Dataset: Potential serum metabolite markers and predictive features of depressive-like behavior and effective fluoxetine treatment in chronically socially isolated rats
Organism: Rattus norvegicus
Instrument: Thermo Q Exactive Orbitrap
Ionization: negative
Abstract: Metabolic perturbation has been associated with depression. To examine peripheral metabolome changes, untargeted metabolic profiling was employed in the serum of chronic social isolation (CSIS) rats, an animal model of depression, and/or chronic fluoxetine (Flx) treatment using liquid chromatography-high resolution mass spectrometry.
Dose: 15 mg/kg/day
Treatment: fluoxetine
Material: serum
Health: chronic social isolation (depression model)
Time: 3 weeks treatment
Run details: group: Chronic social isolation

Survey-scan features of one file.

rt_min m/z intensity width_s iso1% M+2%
14.44 163.041 7.4e3 53 - -
14.49 126.937 4.0e5 23 - -
14.49 91.029 2.1e5 33 - -
14.49 215.033 5.6e4 109 - -
14.49 221.013 4.3e4 46 - -
14.49 197.964 3.5e4 99 - -
14.49 337.013 1.3e4 56 - -
14.49 269.025 1.1e4 50 - -
14.55 128.934 3.2e5 83 - -
14.55 116.908 1.9e5 66 - -
14.55 118.905 1.9e5 89 - -
14.55 238.932 1.2e4 30 - -
14.61 86.000 2.1e5 60 - -
14.61 89.003 6.1e4 43 - -
14.66 132.869 5.0e5 63 - -
14.66 134.866 3.8e5 122 - -
14.66 71.014 9.5e4 30 - -
14.66 221.974 4.1e4 20 - -
14.66 131.084 2.2e4 17 - -
14.66 199.979 1.9e4 17 - -
14.66 394.890 9.8e3 60 - -
14.66 80.917 9.1e3 189 - -
14.66 392.911 8.0e3 43 - -
14.66 141.057 7.9e3 110 - -
14.66 340.960 7.8e3 40 - -
14.72 126.937 4.7e5 89 - -
14.72 136.864 1.5e5 119 - -
14.72 224.078 8.9e4 16 - -
14.72 268.104 4.7e4 16 - -
14.72 214.049 4.3e4 16 - -
14.72 89.048 3.9e4 26 - -
14.72 258.916 2.2e4 112 - -
14.72 324.924 1.1e4 50 - -
14.72 241.068 1.1e4 13 - -
14.72 306.999 9.8e3 63 - -
14.72 306.919 8.7e3 43 - -
14.72 135.021 7.9e3 69 - -
14.77 89.003 6.6e4 13 - -
14.77 88.041 1.2e4 73 - -
14.83 258.146 3.5e4 16 - -
